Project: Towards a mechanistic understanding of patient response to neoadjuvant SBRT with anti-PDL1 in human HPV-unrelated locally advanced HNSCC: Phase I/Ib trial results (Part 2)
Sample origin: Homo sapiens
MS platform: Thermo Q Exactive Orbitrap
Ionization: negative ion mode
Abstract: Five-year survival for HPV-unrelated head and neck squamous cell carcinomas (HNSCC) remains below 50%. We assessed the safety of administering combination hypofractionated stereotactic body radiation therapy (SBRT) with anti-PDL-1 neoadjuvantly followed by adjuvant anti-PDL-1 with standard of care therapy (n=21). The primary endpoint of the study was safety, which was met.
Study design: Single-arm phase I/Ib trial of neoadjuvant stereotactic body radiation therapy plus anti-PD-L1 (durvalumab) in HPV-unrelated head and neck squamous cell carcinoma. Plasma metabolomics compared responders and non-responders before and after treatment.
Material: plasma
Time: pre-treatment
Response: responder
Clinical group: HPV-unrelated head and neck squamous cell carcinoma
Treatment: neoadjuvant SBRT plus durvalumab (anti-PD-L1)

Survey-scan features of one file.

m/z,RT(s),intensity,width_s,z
214.048,175,2.7e4,2,-
212.021,175,2.5e4,12,-
262.048,175,2.0e4,4,-
265.095,175,1.9e4,3,-
305.248,175,6.8e4,1,-
761.581,175,2.6e4,3,-
158.911,175,2.1e4,3,-
114.008,176,1.4e5,5,-
173.029,176,3.0e4,17,-
150.041,176,2.6e4,3,-
164.057,176,2.3e4,12,-
186.005,176,2.0e4,3,-
249.064,176,2.8e4,11,-
172.070,177,4.1e4,9,-
203.068,177,3.3e4,6,-
198.065,177,2.8e4,17,-
125.054,177,2.8e4,3,-
194.021,177,2.7e4,7,-
104.000,177,2.7e4,11,-
188.033,177,2.6e4,7,-
247.048,177,2.5e4,4,-
178.049,177,2.4e4,15,-
170.071,177,2.4e4,3,-
174.005,177,2.2e4,7,-
127.015,177,3.0e4,9,-
162.053,178,2.8e4,7,-
236.057,178,2.2e4,10,-
840.576,179,4.0e4,5,-
243.100,179,3.5e4,18,-
198.061,179,3.4e4,30,-
278.116,179,3.4e4,7,-
122.054,179,3.2e4,5,-
214.109,179,2.9e4,3,-
844.606,179,2.9e4,3,-
160.910,179,2.9e4,5,-
278.079,179,2.6e4,3,-
253.048,179,2.4e4,3,-
215.104,179,2.0e4,3,-
826.560,180,3.2e4,11,-
139.014,180,2.5e4,4,-
110.023,180,1.8e4,3,-
311.295,180,6.2e4,4,-
148.070,180,2.8e4,10,-
238.073,180,1.9e4,4,-
175.049,180,1.8e4,3,-
247.048,181,2.2e4,3,-
114.008,181,1.1e5,2,-
279.111,181,3.0e4,12,-
170.058,181,2.1e4,2,-
114.008,182,9.8e4,2,-
91.005,182,2.9e4,10,-
251.080,183,1.9e4,2,-
134.893,183,1.2e5,2,-
374.281,183,6.4e4,1,-
291.210,183,5.6e4,1,-
509.361,183,4.0e4,14,-
249.064,183,3.2e4,7,-
235.049,183,3.0e4,4,-
158.911,183,2.8e4,6,-
166.025,183,2.8e4,5,-
212.021,183,2.6e4,2,-
274.084,183,2.6e4,2,-
276.100,183,2.6e4,6,-
80.024,184,1.0e5,30,-
167.020,184,6.2e4,13,-
96.031,184,4.0e4,21,-
169.034,184,3.9e4,50,-
127.016,184,3.4e4,6,-
124.026,184,3.3e4,13,-
122.022,184,3.3e4,23,-
205.026,184,3.0e4,16,-
136.998,184,3.0e4,15,-
231.042,184,2.6e4,2,-
181.015,184,2.5e4,7,-
124.998,184,3.6e4,34,-
114.018,184,3.2e4,5,-
173.070,184,2.7e4,6,-
180.018,184,2.6e4,14,-
168.056,184,2.5e4,3,-
114.008,185,1.4e5,7,-
172.070,185,4.1e4,5,-
72.992,185,3.8e4,38,-
174.017,185,3.7e4,21,-
133.003,185,3.6e4,60,-
178.036,185,3.6e4,7,-
94.028,185,3.5e4,58,-
127.016,185,3.1e4,4,-
164.057,185,3.0e4,3,-
194.021,185,2.9e4,5,-
139.014,185,2.8e4,4,-
192.052,185,2.7e4,18,-
131.023,185,2.5e4,5,-
183.018,185,2.4e4,3,-
537.488,185,7.7e4,3,-
157.027,185,3.7e4,8,-
168.019,185,3.5e4,38,-
131.023,185,2.8e4,7,-
186.053,185,2.6e4,7,-
377.236,185,1.5e5,3,-
136.890,185,3.7e4,6,-
